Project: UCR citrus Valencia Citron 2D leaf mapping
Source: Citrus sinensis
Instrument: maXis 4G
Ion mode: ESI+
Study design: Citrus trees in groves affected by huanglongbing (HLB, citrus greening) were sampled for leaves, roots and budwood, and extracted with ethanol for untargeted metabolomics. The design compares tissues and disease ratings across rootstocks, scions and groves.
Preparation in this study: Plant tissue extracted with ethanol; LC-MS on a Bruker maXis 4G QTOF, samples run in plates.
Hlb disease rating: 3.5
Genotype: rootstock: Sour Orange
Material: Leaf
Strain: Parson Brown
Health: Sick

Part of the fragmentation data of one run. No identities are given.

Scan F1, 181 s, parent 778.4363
VS, > 70 %:
778.4360
W, ≤ 10 %:
177.0520; 212.1368; 237.1334; 306.1925; 309.1895; 334.1832; 469.2713; 480.2345; 539.3188; 577.2856; 662.3751; 733.4202; 775.3214

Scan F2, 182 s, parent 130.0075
VS, > 70 %:
130.0059
M, 10–30 %:
78.9965; 84.0801; 86.0192; 102.0133; 111.0766; 118.0058; 120.0195; 122.0235; 124.9746

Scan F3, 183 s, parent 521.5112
VS, > 70 %:
207.0639
M, 10–30 %:
119.0478; 175.0395; 208.0688
W, ≤ 10 %:
147.0413; 193.1516; 217.1567; 289.0607; 313.0850; 351.1100; 369.1235; 507.4969; 507.9947; 519.1898

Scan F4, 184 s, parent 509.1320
VS, > 70 %:
494.1765
S, 30–70 %:
207.0647; 509.1295
M, 10–30 %:
175.0390; 191.0802; 307.1279; 451.1623; 495.1861
W, ≤ 10 %:
147.0433; 177.0530; 208.0703; 216.0768; 350.1313; 503.0799

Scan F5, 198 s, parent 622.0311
VS, > 70 %:
622.0239
M, 10–30 %:
134.0625; 207.0640
W, ≤ 10 %:
175.0397; 186.0440; 254.9331; 316.9383; 369.1200; 373.1068; 476.0010; 487.1242; 540.0102; 559.9516; 593.1539

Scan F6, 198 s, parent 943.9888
VS, > 70 %:
943.9940
M, 10–30 %:
83.0506; 191.1011; 207.0655; 321.9549; 407.0550; 461.1484; 486.1827; 559.1003; 605.3481; 624.1207; 769.6000; 811.1959; 941.3553

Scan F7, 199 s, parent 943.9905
VS, > 70 %:
943.9833
M, 10–30 %:
103.0421; 165.0949; 303.0495; 303.0807; 335.0886; 357.1120; 378.0891; 388.0633; 492.1771; 619.2817; 661.1526; 760.2740; 942.3010

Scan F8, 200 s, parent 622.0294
VS, > 70 %:
622.0275
M, 10–30 %:
207.0699; 303.2347
W, ≤ 10 %:
175.0386; 177.0475; 216.0349; 259.0583; 319.2294; 339.2514; 369.1177; 408.6764; 459.1630; 619.2285; 620.2805

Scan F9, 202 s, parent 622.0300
VS, > 70 %:
622.0318
M, 10–30 %:
85.0341; 134.0602; 175.0388; 207.0659; 321.2445; 333.9482; 369.1266; 375.1095; 377.0616; 415.9697; 540.0047; 619.2371; 620.2637

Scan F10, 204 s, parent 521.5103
VS, > 70 %:
507.4965
M, 10–30 %:
119.0852; 139.1149; 145.0556; 153.1206; 307.2591; 325.2912; 326.2866; 343.2889; 361.2964; 467.1786; 480.1912; 498.4926; 508.0067

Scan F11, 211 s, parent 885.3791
VS, > 70 %:
885.3757
M, 10–30 %:
136.0755; 286.1453
W, ≤ 10 %:
146.0578; 162.0549; 217.1297; 260.1014; 261.0978; 261.1295; 278.1321; 309.0967; 314.1534; 440.0413; 670.0933

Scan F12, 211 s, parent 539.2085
VS, > 70 %:
539.2117
S, 30–70 %:
498.4897; 507.4985
M, 10–30 %:
158.1055; 189.1710; 261.0502; 293.1287; 395.4866; 435.1641; 451.4867; 453.1683; 498.9989; 510.0015; 537.2420

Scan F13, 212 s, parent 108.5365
VS, > 70 %:
86.0088; 87.0053
S, 30–70 %:
77.9981; 90.9012; 96.0105
M, 10–30 %:
106.0133

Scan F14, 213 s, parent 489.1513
VS, > 70 %:
242.0794; 480.1487; 489.1568
S, 30–70 %:
121.1030; 480.6523
M, 10–30 %:
85.0292; 93.0728; 177.0526; 317.0746; 335.1017; 377.0550; 428.8504; 429.1421; 481.1486

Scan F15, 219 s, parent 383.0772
VS, > 70 %:
105.0323
M, 10–30 %:
372.2098; 383.0769
W, ≤ 10 %:
77.0380; 106.0346; 220.0381; 227.0666; 233.1625; 261.1076; 302.1113; 323.1301; 361.8770; 381.1646; 381.2256

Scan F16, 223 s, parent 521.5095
VS, > 70 %:
274.0702
M, 10–30 %:
275.0731; 498.4879; 507.4970
W, ≤ 10 %:
93.0735; 231.0513; 237.1767; 256.0579; 271.0544; 424.8404; 478.1338; 498.6783; 507.9957; 519.0054

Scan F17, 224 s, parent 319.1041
VS, > 70 %:
319.1039
S, 30–70 %:
246.0436
M, 10–30 %:
149.0586; 150.0667; 152.9544; 190.0491; 198.0504; 205.0058; 228.0906; 260.0762; 269.9214; 281.0727; 303.0834; 304.1371

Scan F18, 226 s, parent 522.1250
VS, > 70 %:
274.0695
S, 30–70 %:
522.1266
M, 10–30 %:
275.0766; 305.2475; 507.4978
W, ≤ 10 %:
159.0366; 173.0649; 252.9839; 315.0625; 327.8378; 345.1384; 440.8739; 507.9995; 510.5065

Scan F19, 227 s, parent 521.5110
VS, > 70 %:
274.0718
S, 30–70 %:
275.0749; 498.5014; 507.4970
M, 10–30 %:
77.0971; 133.0627; 225.1502; 235.1754; 253.1834; 288.0850; 291.1732; 372.0970; 455.2156; 498.9923

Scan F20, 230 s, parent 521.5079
VS, > 70 %:
274.0703
S, 30–70 %:
498.4887; 507.5034
M, 10–30 %:
105.0166; 242.0545; 263.8475; 270.0733; 375.8751; 428.2242; 438.8324; 442.0174; 471.6921; 479.1993; 508.0003

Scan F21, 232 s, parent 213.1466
VS, > 70 %:
213.1447
M, 10–30 %:
125.9867; 162.0072
W, ≤ 10 %:
78.9955; 116.9886; 129.9233; 131.8867; 133.9806; 142.9852; 153.0827; 173.0977; 191.0659; 193.9486; 195.0559

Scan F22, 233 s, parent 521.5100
VS, > 70 %:
507.4969
S, 30–70 %:
498.4965
M, 10–30 %:
199.1470; 274.0691; 391.1150; 406.1124; 440.1211; 478.1531; 499.0034; 508.0005
W, ≤ 10 %:
147.1169; 442.9842; 468.1543; 503.0844

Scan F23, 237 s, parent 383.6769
VS, > 70 %:
383.6778
M, 10–30 %:
130.0642; 374.6719
W, ≤ 10 %:
206.0427; 298.1501; 299.0613; 313.1479; 332.2337; 333.1211; 333.9514; 354.6628; 368.6684; 375.1664; 377.1726

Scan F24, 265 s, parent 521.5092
VS, > 70 %:
507.5024
S, 30–70 %:
498.4957
M, 10–30 %:
159.0296; 159.1057; 207.0616; 243.1316; 369.1710; 384.3067; 427.8047; 470.0167; 498.3241; 499.0036; 509.9836; 517.0376

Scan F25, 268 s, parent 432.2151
VS, > 70 %:
200.1087
M, 10–30 %:
158.0610; 201.1059; 432.2142
W, ≤ 10 %:
158.0987; 172.1091; 200.1391; 289.0767; 294.1248; 297.1233; 340.1382; 388.8991; 410.9364; 414.2056

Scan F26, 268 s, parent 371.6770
VS, > 70 %:
371.6768
M, 10–30 %:
301.1427; 340.6602; 349.6668
W, ≤ 10 %:
150.0649; 185.0685; 230.1212; 246.9375; 278.1365; 279.1292; 328.1548; 341.1612; 353.3878; 369.1334

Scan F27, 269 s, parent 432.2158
VS, > 70 %:
200.1078
M, 10–30 %:
119.0476; 158.0621; 170.0598; 263.0820; 293.3285; 298.2360; 334.1029; 342.8476; 354.8736; 366.2441; 367.8884; 407.0887; 432.2184

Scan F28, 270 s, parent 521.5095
VS, > 70 %:
498.4957; 507.4997
M, 10–30 %:
207.0683; 288.0819; 303.1328; 321.9223; 348.8701; 350.9137; 421.2841; 444.8477; 453.9695; 498.9882; 510.0069; 514.4445

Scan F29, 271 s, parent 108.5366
VS, > 70 %:
87.0036
S, 30–70 %:
96.0088; 96.0682; 105.8976

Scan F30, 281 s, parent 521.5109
VS, > 70 %:
498.4903
S, 30–70 %:
507.5006
M, 10–30 %:
149.0985; 249.0578; 263.9159; 351.0575; 411.8831; 420.8314; 454.5507; 463.1729; 499.0229; 507.9655; 509.7093; 516.5095

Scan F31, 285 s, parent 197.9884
VS, > 70 %:
174.9721
M, 10–30 %:
137.1006; 138.9524; 140.9606; 154.0330; 158.0052; 158.0592; 162.9667; 175.9700; 185.0474; 192.9858
W, ≤ 10 %:
132.0477; 151.0616; 176.0141

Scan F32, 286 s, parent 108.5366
VS, > 70 %:
87.0048
S, 30–70 %:
96.0114
W, ≤ 10 %:
88.0249; 95.0147; 96.9984; 103.9947; 105.0273

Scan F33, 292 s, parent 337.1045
VS, > 70 %:
337.1048
M, 10–30 %:
224.0853; 233.0910; 282.0836; 284.8432; 294.9258; 312.9274; 313.9303; 323.0657
W, ≤ 10 %:
131.0890; 198.1062; 221.1263; 251.0973; 335.1886

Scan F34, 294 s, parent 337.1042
VS, > 70 %:
337.1038
M, 10–30 %:
312.9330
W, ≤ 10 %:
154.9826; 177.0552; 189.0545; 201.8555; 203.9137; 229.0805; 267.9030; 278.9058; 281.8939; 303.0584; 329.0503; 330.9343

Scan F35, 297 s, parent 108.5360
VS, > 70 %:
96.0108
S, 30–70 %:
82.0674; 87.0054; 105.0735

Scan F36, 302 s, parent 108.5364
VS, > 70 %:
87.0055
S, 30–70 %:
96.0089; 98.0187; 104.0393

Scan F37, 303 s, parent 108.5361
VS, > 70 %:
87.0028; 96.0091
S, 30–70 %:
98.9994; 105.0143

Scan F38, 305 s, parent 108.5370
VS, > 70 %:
98.5139
M, 10–30 %:
96.0098; 97.5150; 98.4871
W, ≤ 10 %:
87.0055; 97.0287

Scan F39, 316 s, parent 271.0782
VS, > 70 %:
233.0319; 251.0398; 252.0582
S, 30–70 %:
158.9320; 182.9955; 185.0276; 186.0069; 191.7816; 214.0222; 222.7623; 241.0558; 242.0421; 256.0485; 257.0645

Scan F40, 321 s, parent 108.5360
VS, > 70 %:
98.5120
S, 30–70 %:
96.0110
M, 10–30 %:
87.0032
W, ≤ 10 %:
95.3251; 98.7354

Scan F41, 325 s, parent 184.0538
VS, > 70 %:
170.0423; 179.0460
S, 30–70 %:
159.9643
M, 10–30 %:
161.0346; 163.9671; 165.0753; 170.0107; 171.0507; 176.8124; 177.9820; 179.0006; 180.0491
W, ≤ 10 %:
128.0612; 155.0840

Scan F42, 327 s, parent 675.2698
VS, > 70 %:
675.2649
S, 30–70 %:
497.1927; 556.1981; 557.2001; 629.2190; 630.2289
M, 10–30 %:
469.1818; 498.1884; 515.1923; 524.1783; 598.2000; 629.2527; 631.2272; 647.2342

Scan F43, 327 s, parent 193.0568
VS, > 70 %:
170.0404
S, 30–70 %:
161.0353; 193.0536
M, 10–30 %:
128.0610; 129.0678; 141.0377; 169.0306; 169.9711; 170.2083; 179.0431; 182.9295; 184.0505; 190.1269
W, ≤ 10 %:
109.0401

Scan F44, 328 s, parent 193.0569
VS, > 70 %:
161.0359; 193.0587
S, 30–70 %:
179.0462; 184.0583
M, 10–30 %:
88.9642; 109.1022; 128.0472; 135.0435; 169.9440; 170.0093; 170.0372; 170.9498; 175.1041; 178.9486

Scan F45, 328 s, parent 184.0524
VS, > 70 %:
161.0361; 170.0407
S, 30–70 %:
152.0326; 159.9675; 179.0454
M, 10–30 %:
155.0863; 161.1617; 161.9733; 170.9905; 174.0491
W, ≤ 10 %:
161.1954; 161.9917; 170.1728; 172.0365

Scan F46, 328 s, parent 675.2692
VS, > 70 %:
629.2181; 675.2625
S, 30–70 %:
497.1819; 557.2001; 630.2310
M, 10–30 %:
428.8577; 446.8645; 496.1786; 498.1871; 514.1831; 556.1912; 557.1525; 574.2004; 647.2353

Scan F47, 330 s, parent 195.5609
VS, > 70 %:
161.0374; 170.0418
S, 30–70 %:
179.0445; 193.0570
M, 10–30 %:
152.0337; 182.0524
W, ≤ 10 %:
125.0269; 135.0438; 138.9618; 143.9493; 158.0559; 164.0275; 171.0439; 172.0333

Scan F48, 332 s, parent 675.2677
VS, > 70 %:
633.2575; 675.2671
S, 30–70 %:
573.2352; 634.2606
M, 10–30 %:
472.1766
W, ≤ 10 %:
302.9023; 455.1769; 469.1832; 473.1712; 486.1956; 557.2440; 574.2303; 603.2457; 635.2693

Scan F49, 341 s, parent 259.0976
VS, > 70 %:
259.0966
S, 30–70 %:
229.0485
M, 10–30 %:
216.9243; 227.0664; 234.9442; 252.9525
W, ≤ 10 %:
145.0652; 147.0787; 189.0651; 198.0667; 217.0599; 226.0553; 243.0655; 254.9442

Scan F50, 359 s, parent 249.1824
VS, > 70 %:
179.1026; 202.9363; 212.0139; 227.9176
S, 30–70 %:
79.0534; 124.9894; 158.9221; 165.0191; 200.9445; 201.9429; 202.9163; 205.9412; 219.9392; 221.0437

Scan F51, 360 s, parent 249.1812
VS, > 70 %:
249.1831
M, 10–30 %:
159.0126; 226.0001
W, ≤ 10 %:
166.9772; 184.9291; 199.9214; 200.9422; 211.0254; 215.0215; 227.0326; 229.9884

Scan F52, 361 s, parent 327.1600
VS, > 70 %:
327.1623
M, 10–30 %:
97.0992; 140.1016; 183.0837; 201.0527; 233.1901; 239.0705; 253.0886; 255.0587; 257.1201; 272.0863; 285.1096; 311.1923; 315.9922

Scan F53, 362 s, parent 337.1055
VS, > 70 %:
337.1082
W, ≤ 10 %:
140.9668; 211.8962; 214.1298; 268.9218; 280.3337; 284.0505; 294.9147; 296.9140; 308.8726; 308.9085; 310.0778; 312.9278; 328.9111

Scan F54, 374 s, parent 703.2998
VS, > 70 %:
703.2993
S, 30–70 %:
700.3615
M, 10–30 %:
498.1848; 658.2645; 699.3571; 701.3643
W, ≤ 10 %:
497.1839; 537.3146; 538.2969; 557.2098; 657.2638; 659.2699; 660.2572; 685.2844

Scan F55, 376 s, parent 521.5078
VS, > 70 %:
507.5010
S, 30–70 %:
510.0100
M, 10–30 %:
177.1289; 230.9274; 278.8356; 322.8452; 359.3425; 398.8434; 451.4738; 477.4729; 494.9676; 498.4975; 507.9904; 519.0104

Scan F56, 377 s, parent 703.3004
VS, > 70 %:
703.2982
M, 10–30 %:
483.1646; 658.2697; 659.2571; 685.2791; 700.3611
W, ≤ 10 %:
371.1602; 424.8144; 498.1819; 558.2947; 568.9583; 589.8089; 629.2690; 699.3678

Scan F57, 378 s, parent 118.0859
VS, > 70 %:
118.0865
W, ≤ 10 %:
90.9048

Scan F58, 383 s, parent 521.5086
VS, > 70 %:
184.0734
S, 30–70 %:
507.5025
M, 10–30 %:
124.9975; 177.0562; 184.0454; 395.4852; 498.4913; 498.9946; 518.3138; 518.3373; 519.3241
W, ≤ 10 %:
107.0879; 277.9382; 358.1577

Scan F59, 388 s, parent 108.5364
VS, > 70 %:
98.5118
M, 10–30 %:
86.5052; 87.0044; 95.5113; 97.0096
W, ≤ 10 %:
80.1085; 100.2531; 100.2833

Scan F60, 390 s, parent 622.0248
VS, > 70 %:
230.0217; 245.9314; 289.9435; 305.9009; 331.9479; 336.9246; 422.3357; 453.7525; 619.2076
S, 30–70 %:
139.1119; 255.0309; 267.9464; 535.8288; 564.9937
